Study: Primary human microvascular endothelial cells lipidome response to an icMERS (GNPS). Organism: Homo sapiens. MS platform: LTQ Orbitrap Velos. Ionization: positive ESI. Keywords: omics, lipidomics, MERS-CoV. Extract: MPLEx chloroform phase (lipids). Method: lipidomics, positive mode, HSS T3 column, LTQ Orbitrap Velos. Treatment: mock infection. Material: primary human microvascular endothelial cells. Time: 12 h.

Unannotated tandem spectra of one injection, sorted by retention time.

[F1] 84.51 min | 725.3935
peakList <- data.frame(Mz = c(340.1161, 364.2745, 365.3353, 608.6436, 627.6441, 653.3563, 666.5851, 706.8467, 707.7237, 708.4422),
  int = c(19, 26, 32, 100, 51, 15, 73, 19, 56, 56))

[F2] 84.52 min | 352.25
peakList <- data.frame(Mz = c(116.0147, 180.8851, 184.1725, 194.2370, 222.8780, 276.2841, 289.9166, 312.8016, 316.6726),
  int = c(79, 86, 87, 83, 76, 83, 84, 100, 78))

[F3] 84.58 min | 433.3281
peakList <- data.frame(Mz = c(127.1429, 141.0802, 149.1013, 275.1362, 289.1583, 293.2387, 307.2701, 322.9482, 415.2908, 416.3406),
  int = c(75, 84, 25, 100, 84, 35, 31, 11, 8, 7))

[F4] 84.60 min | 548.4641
peakList <- data.frame(Mz = c(179.1409, 324.0131, 449.3640, 487.5447, 490.3063, 491.2761, 530.4567, 531.4058, 532.4056, 539.6092),
  int = c(13, 13, 11, 18, 29, 15, 100, 65, 13, 31))

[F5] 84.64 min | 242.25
peakList <- data.frame(Mz = c(86.1037, 124.0671, 143.1636, 169.1252, 182.1010, 183.0182, 184.1277, 196.2223, 224.2101, 225.2238),
  int = c(7, 6, 43, 8, 76, 24, 100, 39, 15, 9))

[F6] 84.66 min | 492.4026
peakList <- data.frame(Mz = c(375.2684, 380.2524, 403.3889, 408.4314, 411.4221, 434.3701, 447.3471, 457.3832, 474.5471, 483.8892),
  int = c(9, 14, 9, 8, 11, 26, 100, 9, 61, 38))

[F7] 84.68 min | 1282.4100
peakList <- data.frame(Mz = c(587.7253, 594.8373, 781.6581, 810.4777, 1046.6216, 1115.0450, 1118.0469, 1181.5140, 1264.1232, 1264.8152),
  int = c(70, 72, 48, 65, 44, 52, 62, 79, 93, 100))

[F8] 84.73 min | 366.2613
peakList <- data.frame(Mz = c(291.2822, 306.3437, 307.2861, 308.2926, 309.0709, 321.3148, 322.3127, 340.2034, 348.2946, 349.2704),
  int = c(16, 33, 16, 12, 19, 11, 50, 32, 59, 100))

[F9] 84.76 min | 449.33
peakList <- data.frame(Mz = c(85.0914, 99.1101, 141.0942, 142.1436, 289.1127, 290.1812, 291.1628, 308.2221, 309.2749, 432.4045),
  int = c(32, 22, 65, 73, 31, 79, 100, 22, 30, 11))

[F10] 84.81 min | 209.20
peakList <- data.frame(Mz = c(100.1379, 139.1713, 149.0219, 153.1587, 167.0244, 182.2292, 191.0158, 206.2277),
  int = c(3, 8, 100, 1, 53, 8, 89, 2))

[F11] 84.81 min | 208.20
peakList <- data.frame(Mz = c(207.1921, 208.1354, 208.1684, 208.2048),
  int = c(1, 1, 26, 100))

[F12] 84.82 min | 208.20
peakList <- data.frame(Mz = c(95.1047, 124.1605, 139.0909, 149.0856, 152.1595, 167.1612, 180.0986, 190.2277, 191.0651, 192.1270),
  int = c(7, 14, 28, 46, 2, 100, 30, 14, 42, 7))

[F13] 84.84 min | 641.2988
peakList <- data.frame(Mz = c(249.2278, 267.2969, 329.2050, 339.9990, 557.1178, 585.5132, 606.5593, 622.9041, 623.8038, 624.4055),
  int = c(5, 53, 4, 26, 5, 5, 5, 6, 19, 100))

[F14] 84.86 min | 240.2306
peakList <- data.frame(Mz = c(159.0704, 168.1798, 169.1890, 181.2232, 182.1755, 194.2278, 196.1282, 198.2177, 222.1935, 223.2498),
  int = c(11, 19, 45, 100, 82, 82, 8, 15, 83, 74))

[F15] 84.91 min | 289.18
peakList <- data.frame(Mz = c(114.1165, 135.1434, 169.1263, 213.1668, 229.2549, 230.0724, 231.1826, 271.2174, 272.1522, 273.2585),
  int = c(17, 17, 14, 16, 100, 20, 12, 78, 32, 18))

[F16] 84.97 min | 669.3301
peakList <- data.frame(Mz = c(283.2807, 295.2664, 311.3140, 339.9568, 551.3166, 552.6837, 611.3176, 650.1747, 651.4540, 652.3240),
  int = c(9, 100, 9, 26, 10, 33, 6, 6, 41, 98))

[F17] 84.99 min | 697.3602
peakList <- data.frame(Mz = c(305.3208, 311.1660, 323.2201, 340.0236, 580.7550, 637.2500, 639.5331, 678.2034, 679.6462, 680.3372),
  int = c(13, 8, 100, 17, 19, 6, 7, 7, 31, 76))

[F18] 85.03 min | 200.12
peakList <- data.frame(Mz = c(85.0936, 98.1173, 126.1020, 154.1270, 155.1629, 157.1765, 158.1315, 159.0317, 182.0317, 183.1907),
  int = c(16, 22, 17, 53, 19, 16, 13, 36, 100, 86))

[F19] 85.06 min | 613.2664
peakList <- data.frame(Mz = c(239.2726, 264.3049, 339.9085, 356.1797, 358.0760, 497.3790, 555.1983, 594.4666, 595.6380, 596.3652),
  int = c(25, 6, 10, 12, 5, 6, 14, 14, 40, 100))

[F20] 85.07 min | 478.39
peakList <- data.frame(Mz = c(102.1267, 161.0321, 167.9927, 217.0827, 246.2472, 280.8264, 304.9021, 322.9126, 360.8355, 419.8496),
  int = c(8, 4, 12, 4, 3, 4, 20, 17, 23, 100))

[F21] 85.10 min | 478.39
peakList <- data.frame(Mz = c(343.1212, 393.9390, 417.8930, 419.2168, 420.1808, 433.3617, 437.1106, 448.4044, 460.3405, 461.3665),
  int = c(15, 14, 16, 28, 52, 33, 17, 13, 100, 91))

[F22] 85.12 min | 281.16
peakList <- data.frame(Mz = c(127.1022, 144.1242, 149.0228, 150.0259, 151.0275, 161.2051, 230.9476, 242.1172, 244.8899),
  int = c(14, 11, 58, 100, 60, 12, 12, 13, 11))

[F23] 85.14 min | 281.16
peakList <- data.frame(Mz = c(149.1132, 150.0244, 151.0385, 167.1576, 205.1040, 206.0645, 207.0971, 221.1421, 235.2915, 263.2649),
  int = c(7, 12, 21, 2, 24, 44, 100, 3, 2, 15))

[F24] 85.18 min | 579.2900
peakList <- data.frame(Mz = c(239.2774, 296.2997, 301.1354, 518.3452, 521.2335, 561.5002, 562.6340, 563.5166, 571.2885),
  int = c(2, 3, 100, 1, 2, 3, 15, 1, 2))

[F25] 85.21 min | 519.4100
peakList <- data.frame(Mz = c(380.2309, 417.3479, 456.9117, 461.3559, 462.2614, 477.3405, 492.2376, 501.5051, 502.4443, 503.1898),
  int = c(15, 16, 18, 57, 20, 17, 34, 100, 54, 42))

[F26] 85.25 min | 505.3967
peakList <- data.frame(Mz = c(362.2042, 387.3043, 420.8229, 448.7276, 461.1129, 463.1092, 478.5476, 489.1638, 497.1822, 505.3994),
  int = c(18, 18, 15, 12, 12, 13, 13, 21, 56, 100))

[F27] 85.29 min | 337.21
peakList <- data.frame(Mz = c(104.9424, 155.1248, 175.1145, 225.2350, 275.1114, 281.1668, 293.1284, 301.1736, 302.2749, 319.3416),
  int = c(9, 10, 22, 12, 15, 16, 9, 10, 17, 100))

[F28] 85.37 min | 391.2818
peakList <- data.frame(Mz = c(113.1482, 149.0124, 167.0302, 261.1465, 279.1343, 373.4018),
  int = c(31, 100, 19, 13, 93, 1))

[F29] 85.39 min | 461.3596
peakList <- data.frame(Mz = c(83.0847, 85.0805, 99.0862, 141.1350, 149.0437, 155.0759, 289.1017, 303.2102, 307.1747, 321.2156),
  int = c(8, 47, 44, 90, 11, 61, 100, 92, 44, 33))

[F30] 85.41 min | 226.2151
peakList <- data.frame(Mz = c(58.0822, 100.1067, 138.1424, 141.0991, 166.0655, 168.2107, 180.1633, 192.2483, 208.2173, 209.2514),
  int = c(23, 80, 19, 15, 55, 19, 93, 19, 100, 50))

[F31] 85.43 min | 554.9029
peakList <- data.frame(Mz = c(153.1237, 297.3167, 383.3750, 470.3107, 481.5321, 494.4379, 495.4386, 496.8941, 536.7219, 537.8031),
  int = c(4, 11, 9, 26, 5, 7, 5, 13, 26, 100))

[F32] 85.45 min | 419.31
peakList <- data.frame(Mz = c(127.0893, 149.0899, 235.2661, 261.2250, 275.1175, 279.2188, 289.1647, 293.2484, 307.2308, 402.3165),
  int = c(70, 14, 5, 33, 100, 8, 19, 25, 8, 6))

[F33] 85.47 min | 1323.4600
peakList <- data.frame(Mz = c(490.0859, 713.6982, 740.7150, 1000.4025, 1051.6874, 1077.4762, 1203.9521, 1265.2802, 1306.0746, 1306.7889),
  int = c(42, 44, 52, 56, 42, 92, 64, 100, 86, 57))

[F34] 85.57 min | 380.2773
peakList <- data.frame(Mz = c(222.1265, 268.1711, 279.1438, 313.2629, 320.2324, 322.2032, 334.2509, 344.3123, 362.4054, 363.3335),
  int = c(17, 24, 19, 21, 17, 31, 16, 18, 100, 54))

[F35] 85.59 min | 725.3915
peakList <- data.frame(Mz = c(333.4022, 340.0105, 351.3464, 364.3769, 365.4008, 608.7571, 627.6446, 666.6712, 706.8427, 708.2983),
  int = c(25, 29, 65, 47, 38, 53, 44, 56, 18, 100))

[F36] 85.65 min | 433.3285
peakList <- data.frame(Mz = c(85.0782, 127.0636, 141.1179, 149.0198, 275.0626, 289.0417, 293.1351, 307.1460, 320.9636, 322.9877),
  int = c(43, 78, 79, 20, 88, 100, 32, 30, 7, 7))

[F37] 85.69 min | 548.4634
peakList <- data.frame(Mz = c(295.3183, 313.2735, 323.3801, 348.2708, 463.2384, 488.4030, 489.2480, 490.6556, 530.2991, 531.4033),
  int = c(15, 15, 14, 17, 15, 19, 14, 19, 57, 100))

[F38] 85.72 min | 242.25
peakList <- data.frame(Mz = c(143.1752, 165.1409, 169.1158, 182.0018, 183.1414, 184.1806, 196.2521, 200.1329, 224.2480, 225.2508),
  int = c(40, 4, 4, 58, 21, 100, 32, 8, 21, 9))

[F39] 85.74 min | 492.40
peakList <- data.frame(Mz = c(270.2894, 357.2147, 411.3159, 433.3337, 434.2491, 435.4095, 447.3323, 474.3841, 475.2488, 476.1219),
  int = c(19, 20, 24, 40, 20, 18, 100, 95, 45, 24))

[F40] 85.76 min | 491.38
peakList <- data.frame(Mz = c(179.1819, 270.2383, 322.2672, 333.2286, 406.1756, 431.1146, 435.2723, 456.2715, 473.2717, 483.0993),
  int = c(33, 100, 55, 49, 39, 59, 53, 42, 84, 45))

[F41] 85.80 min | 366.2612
peakList <- data.frame(Mz = c(196.9975, 254.1382, 282.0502, 306.1409, 309.0912, 310.1015, 324.2994, 340.1339, 348.3102, 349.3400),
  int = c(18, 32, 26, 34, 49, 17, 36, 30, 61, 100))

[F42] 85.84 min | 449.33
peakList <- data.frame(Mz = c(141.1598, 142.1566, 143.1800, 289.1418, 290.2020, 291.2487, 307.2941, 308.3065, 309.1907, 431.4827),
  int = c(84, 71, 23, 44, 100, 80, 8, 31, 26, 17))

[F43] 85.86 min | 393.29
peakList <- data.frame(Mz = c(71.0908, 149.1111, 150.0644, 151.1829, 155.0359, 168.1350, 280.2007, 281.1918, 375.4522, 376.2921),
  int = c(28, 59, 74, 16, 12, 19, 49, 100, 46, 90))

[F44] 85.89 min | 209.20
peakList <- data.frame(Mz = c(139.1493, 149.0159, 152.1904, 153.1940, 167.0221, 167.9998, 182.2326, 189.9781, 191.0494),
  int = c(7, 100, 1, 1, 54, 3, 10, 4, 71))

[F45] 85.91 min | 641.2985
peakList <- data.frame(Mz = c(267.1989, 283.2777, 339.9496, 385.3045, 448.1969, 524.5318, 583.2546, 622.8147, 623.6385, 624.3673),
  int = c(49, 5, 20, 4, 5, 5, 5, 9, 29, 100))

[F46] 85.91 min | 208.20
peakList <- data.frame(Mz = c(207.1952, 208.0455, 208.0918, 208.1685, 208.2050),
  int = c(1, 1, 1, 26, 100))

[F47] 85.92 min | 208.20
peakList <- data.frame(Mz = c(149.0852, 167.0432, 168.0704, 181.0669, 185.1892, 191.1591, 192.0073),
  int = c(84, 14, 14, 23, 8, 100, 15))

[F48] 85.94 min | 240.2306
peakList <- data.frame(Mz = c(86.1176, 152.1363, 164.2055, 169.1031, 180.1899, 181.0601, 182.0972, 194.2008, 222.2086, 223.1804),
  int = c(18, 26, 18, 25, 69, 100, 49, 60, 31, 40))

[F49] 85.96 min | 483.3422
peakList <- data.frame(Mz = c(227.1764, 329.2436, 330.3227, 343.3169, 384.2204, 423.3130, 424.4549, 465.5189, 466.3474, 474.8320),
  int = c(19, 54, 16, 30, 15, 31, 23, 78, 100, 50))

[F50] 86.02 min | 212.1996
peakList <- data.frame(Mz = c(86.0871, 110.0255, 138.0771, 141.1207, 150.1241, 152.1183, 154.8748, 170.1130, 194.1640, 195.1725),
  int = c(50, 15, 14, 100, 16, 31, 30, 15, 38, 33))

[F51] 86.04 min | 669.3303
peakList <- data.frame(Mz = c(277.3004, 283.2564, 295.2912, 340.0854, 552.7025, 609.1419, 611.1366, 649.8353, 650.8290, 652.2553),
  int = c(5, 4, 74, 32, 12, 4, 6, 4, 5, 100))

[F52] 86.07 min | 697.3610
peakList <- data.frame(Mz = c(305.3719, 312.3812, 323.2548, 340.0879, 580.7587, 599.5789, 660.0808, 678.6833, 679.9241, 680.5413),
  int = c(26, 8, 100, 36, 29, 6, 10, 14, 53, 58))

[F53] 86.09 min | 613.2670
peakList <- data.frame(Mz = c(283.2743, 340.1901, 356.2470, 357.0414, 371.2377, 527.9425, 570.4242, 580.2422, 595.0974, 596.2850),
  int = c(6, 16, 10, 29, 6, 8, 5, 8, 15, 100))

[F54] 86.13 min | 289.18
peakList <- data.frame(Mz = c(107.1053, 114.1149, 179.2192, 204.1777, 229.0951, 230.1404, 231.2142, 233.1289, 271.1577, 272.1494),
  int = c(57, 36, 21, 23, 73, 35, 35, 19, 100, 69))

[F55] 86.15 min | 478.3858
peakList <- data.frame(Mz = c(102.1272, 109.0500, 167.9931, 201.0998, 234.7772, 304.9023, 322.9138, 360.8374, 369.3177, 419.8504),
  int = c(12, 4, 20, 4, 4, 26, 23, 40, 4, 100))

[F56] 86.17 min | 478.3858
peakList <- data.frame(Mz = c(168.1538, 343.2441, 417.4755, 419.6786, 420.9788, 433.3181, 443.3597, 446.2918, 460.3627, 461.3270),
  int = c(17, 13, 10, 25, 28, 18, 14, 14, 100, 73))

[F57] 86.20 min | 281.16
peakList <- data.frame(Mz = c(93.1121, 111.0244, 112.0189, 149.0227, 150.0258, 151.0278, 281.1615),
  int = c(12, 14, 11, 50, 100, 80, 24))

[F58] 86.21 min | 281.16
peakList <- data.frame(Mz = c(149.0505, 150.0779, 151.0582, 205.1751, 206.0516, 207.0198, 235.2753, 239.2788, 263.1374, 264.2726),
  int = c(10, 10, 16, 20, 52, 100, 2, 3, 19, 7))

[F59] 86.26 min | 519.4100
peakList <- data.frame(Mz = c(159.0515, 305.3362, 319.2595, 331.1070, 435.3593, 459.2994, 462.1638, 483.3635, 501.4816, 502.3709),
  int = c(15, 19, 23, 22, 31, 46, 38, 20, 100, 37))

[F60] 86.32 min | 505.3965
peakList <- data.frame(Mz = c(174.1864, 181.1230, 410.9616, 420.3095, 427.4186, 445.6818, 447.0947, 487.3396, 488.3043, 497.2796),
  int = c(20, 21, 24, 42, 20, 20, 38, 100, 71, 31))

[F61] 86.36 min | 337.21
peakList <- data.frame(Mz = c(167.2082, 191.1730, 208.9429, 245.2246, 277.2239, 279.0786, 281.1938, 283.1941, 319.2831, 320.3000),
  int = c(22, 17, 19, 26, 40, 64, 21, 35, 100, 46))

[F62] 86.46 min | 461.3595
peakList <- data.frame(Mz = c(85.1139, 99.0985, 141.1192, 149.0070, 155.1096, 289.0923, 302.3757, 303.2485, 307.1685, 321.2934),
  int = c(37, 41, 83, 12, 58, 100, 10, 72, 38, 31))

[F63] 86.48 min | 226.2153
peakList <- data.frame(Mz = c(127.1683, 138.1406, 150.1855, 166.1382, 168.1397, 180.2231, 185.0921, 203.2394, 208.2117, 209.2155),
  int = c(13, 10, 14, 63, 17, 100, 22, 13, 99, 80))

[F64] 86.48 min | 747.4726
peakList <- data.frame(Mz = c(184.0723, 185.0755, 188.0905, 200.9449, 245.8429, 345.2491, 463.2200, 469.3268, 472.7101, 606.5667),
  int = c(100, 10, 7, 8, 8, 7, 10, 14, 9, 9))

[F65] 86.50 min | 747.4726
peakList <- data.frame(Mz = c(183.9879, 301.2125, 469.3641, 606.5225, 650.5696, 687.6674, 704.3644, 729.4822, 730.7382, 739.1475),
  int = c(5, 17, 100, 10, 1, 2, 1, 2, 4, 2))

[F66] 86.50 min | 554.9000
peakList <- data.frame(Mz = c(226.8966, 282.3227, 296.3307, 297.3332, 298.3360, 407.2621, 468.7822, 496.4241, 499.3499, 536.6061),
  int = c(15, 13, 43, 100, 54, 13, 15, 12, 14, 28))

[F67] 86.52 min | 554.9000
peakList <- data.frame(Mz = c(302.2722, 354.3581, 469.4342, 470.4617, 497.3397, 499.5564, 519.4511, 536.6120, 537.7723, 538.5289),
  int = c(4, 4, 8, 26, 15, 4, 8, 31, 100, 7))

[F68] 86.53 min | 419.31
peakList <- data.frame(Mz = c(112.0539, 149.0227, 180.2327, 258.8649, 276.8279, 326.2631, 342.8373, 359.8307, 360.8368),
  int = c(4, 29, 3, 3, 4, 4, 4, 4, 100))

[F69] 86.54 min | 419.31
peakList <- data.frame(Mz = c(149.1337, 261.2073, 275.0644, 279.2894, 289.3034, 293.2609, 359.2650, 361.3846, 401.3817, 402.1913),
  int = c(22, 18, 100, 10, 14, 15, 6, 6, 17, 10))

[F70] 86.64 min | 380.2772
peakList <- data.frame(Mz = c(111.0878, 155.0962, 204.9795, 264.2512, 268.2992, 320.2428, 322.1252, 344.3264, 362.3965, 363.3156),
  int = c(21, 18, 19, 39, 22, 44, 39, 18, 100, 100))

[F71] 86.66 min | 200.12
peakList <- data.frame(Mz = c(58.0668, 103.1145, 114.1524, 140.1514, 154.0214, 158.0676, 159.1404, 171.9980, 182.2114, 183.0923),
  int = c(7, 11, 17, 52, 33, 6, 47, 7, 42, 100))

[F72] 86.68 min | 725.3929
peakList <- data.frame(Mz = c(351.3406, 362.3692, 364.3596, 608.8503, 627.6005, 666.6077, 667.6191, 707.6010, 708.6148, 717.6471),
  int = c(100, 15, 18, 69, 36, 55, 21, 39, 58, 22))

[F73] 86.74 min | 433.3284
peakList <- data.frame(Mz = c(85.1095, 127.0817, 141.0887, 149.0375, 275.1201, 289.0951, 293.0880, 307.2022, 321.0073, 323.0140),
  int = c(42, 66, 72, 21, 100, 94, 23, 23, 8, 8))

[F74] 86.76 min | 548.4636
peakList <- data.frame(Mz = c(377.9903, 444.5250, 463.3835, 488.2389, 489.2447, 490.5801, 503.6617, 521.7542, 530.5872, 531.6061),
  int = c(14, 13, 39, 29, 38, 44, 14, 15, 50, 100))

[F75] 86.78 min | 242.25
peakList <- data.frame(Mz = c(140.1820, 143.1505, 156.1418, 181.0964, 182.0594, 183.1003, 196.1106, 200.1349, 214.0651, 226.2469),
  int = c(5, 100, 17, 10, 100, 59, 84, 30, 8, 7))

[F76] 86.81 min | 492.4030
peakList <- data.frame(Mz = c(224.0359, 358.2867, 433.1421, 434.4223, 436.2508, 447.4027, 450.0119, 474.3485, 475.3180, 484.2184),
  int = c(16, 23, 14, 17, 13, 100, 23, 58, 39, 19))

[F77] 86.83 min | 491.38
peakList <- data.frame(Mz = c(295.2278, 379.2165, 417.3885, 430.7365, 431.4309, 435.2729, 473.4795, 474.4631, 475.4443, 483.1795),
  int = c(43, 95, 29, 35, 29, 42, 92, 100, 41, 42))

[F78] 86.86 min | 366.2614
peakList <- data.frame(Mz = c(102.9859, 133.8643, 187.1343, 197.0588, 202.7863, 228.1217, 321.2955, 322.3017, 355.9348, 366.2600),
  int = c(37, 36, 39, 100, 35, 36, 60, 34, 33, 66))

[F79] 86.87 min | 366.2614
peakList <- data.frame(Mz = c(281.9374, 282.9770, 284.1845, 306.1156, 308.3154, 309.1116, 321.2969, 322.3817, 348.2685, 349.3208),
  int = c(14, 15, 23, 31, 22, 55, 15, 47, 37, 100))

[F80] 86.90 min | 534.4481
peakList <- data.frame(Mz = c(421.2216, 446.4327, 449.1981, 450.0938, 474.1059, 475.1878, 497.8839, 516.4744, 517.3820, 518.5231),
  int = c(28, 23, 24, 37, 30, 65, 29, 100, 88, 75))

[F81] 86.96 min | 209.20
peakList <- data.frame(Mz = c(149.0059, 165.9185, 167.0085, 167.8594, 182.1891, 190.9859),
  int = c(100, 1, 52, 2, 8, 72))

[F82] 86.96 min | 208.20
peakList <- data.frame(Mz = c(100.1112, 182.1899),
  int = c(90, 100))

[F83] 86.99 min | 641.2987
peakList <- data.frame(Mz = c(267.3326, 284.2391, 285.2823, 339.9489, 553.5712, 583.2114, 604.3781, 622.3023, 622.9847, 624.1519),
  int = c(35, 3, 3, 17, 3, 3, 3, 4, 3, 100))

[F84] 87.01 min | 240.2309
peakList <- data.frame(Mz = c(86.1186, 151.1711, 164.1395, 169.1964, 178.2272, 181.1928, 182.0212, 194.1204, 222.1470, 223.1493),
  int = c(30, 22, 36, 68, 19, 71, 100, 50, 47, 69))

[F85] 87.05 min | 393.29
peakList <- data.frame(Mz = c(149.1494, 150.0954, 151.1167, 263.2026, 280.2615, 281.1865, 335.2493, 375.3610, 376.2914, 393.2882),
  int = c(54, 44, 28, 14, 53, 100, 11, 28, 53, 72))

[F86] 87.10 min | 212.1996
peakList <- data.frame(Mz = c(123.1528, 123.9646, 136.0414, 141.1601, 152.1412, 166.1930, 168.1794, 170.1647, 194.1275, 195.0355),
  int = c(29, 9, 15, 100, 31, 26, 6, 6, 47, 19))

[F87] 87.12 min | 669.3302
peakList <- data.frame(Mz = c(151.0070, 283.3330, 295.3004, 340.0672, 341.2364, 436.1273, 552.7363, 650.9658, 651.8049, 652.4443),
  int = c(3, 5, 58, 31, 4, 6, 9, 11, 28, 100))

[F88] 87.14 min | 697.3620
peakList <- data.frame(Mz = c(311.3604, 323.3067, 340.0977, 552.6986, 573.5009, 580.8258, 612.4033, 663.3025, 678.9471, 680.2883),
  int = c(9, 100, 17, 9, 7, 13, 5, 5, 17, 76))

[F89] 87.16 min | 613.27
peakList <- data.frame(Mz = c(239.2773, 340.0872, 357.0937, 358.1261, 443.3126, 528.1942, 553.3571, 557.4232, 594.9152, 596.1210),
  int = c(38, 13, 21, 12, 10, 12, 8, 8, 15, 100))

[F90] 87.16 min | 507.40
peakList <- data.frame(Mz = c(128.0797, 139.0877, 191.1050, 256.9915, 306.8843),
  int = c(75, 59, 100, 79, 68))

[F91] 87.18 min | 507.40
peakList <- data.frame(Mz = c(395.2501, 422.4856, 433.3033, 447.3983, 448.4163, 449.1983, 452.3671, 479.8443, 489.4549, 490.4045),
  int = c(64, 42, 38, 70, 100, 64, 29, 35, 47, 79))

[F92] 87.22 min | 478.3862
peakList <- data.frame(Mz = c(102.1276, 167.9924, 304.9026, 322.9134, 360.8368, 394.8462, 419.8495),
  int = c(6, 16, 26, 19, 39, 4, 100))

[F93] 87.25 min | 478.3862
peakList <- data.frame(Mz = c(156.1089, 212.2715, 343.1488, 418.3752, 419.2225, 420.1118, 443.0541, 460.3595, 461.2749, 462.2790),
  int = c(16, 19, 16, 23, 28, 54, 21, 100, 92, 36))

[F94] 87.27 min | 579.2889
peakList <- data.frame(Mz = c(301.1357, 519.4100, 561.6028, 562.6811, 570.9930),
  int = c(100, 1, 1, 10, 2))

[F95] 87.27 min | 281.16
peakList <- data.frame(Mz = c(95.8587, 149.0227, 150.0260, 151.0271, 214.2199, 262.2394, 281.1638),
  int = c(11, 86, 100, 90, 11, 13, 39))

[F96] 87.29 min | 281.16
peakList <- data.frame(Mz = c(149.0292, 150.1014, 151.0722, 205.1511, 206.1125, 207.0694, 219.1275, 239.2064, 245.3049, 263.2998),
  int = c(6, 12, 14, 16, 49, 100, 3, 2, 3, 9))

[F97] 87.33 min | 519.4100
peakList <- data.frame(Mz = c(283.3069, 377.3527, 392.9291, 459.3506, 461.2864, 477.3866, 501.7267, 502.4784, 503.2090, 510.0585),
  int = c(25, 31, 27, 38, 71, 51, 100, 79, 41, 28))

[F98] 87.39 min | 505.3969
peakList <- data.frame(Mz = c(388.0143, 400.9706, 406.3222, 421.0093, 431.2578, 445.1833, 447.1161, 487.4561, 488.4501, 497.0700),
  int = c(20, 18, 16, 32, 21, 23, 26, 37, 28, 100))

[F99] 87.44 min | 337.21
peakList <- data.frame(Mz = c(155.1028, 207.1816, 232.0525, 237.2389, 252.9474, 266.2816, 277.3407, 295.2681, 319.2464, 320.1971),
  int = c(28, 26, 23, 19, 69, 33, 27, 48, 100, 81))

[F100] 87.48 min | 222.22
peakList <- data.frame(Mz = c(149.0945, 152.2012, 160.1043, 161.9879, 164.0969, 181.1812, 181.9232, 204.1436, 207.1326, 213.8141),
  int = c(25, 26, 80, 36, 33, 36, 23, 100, 90, 47))
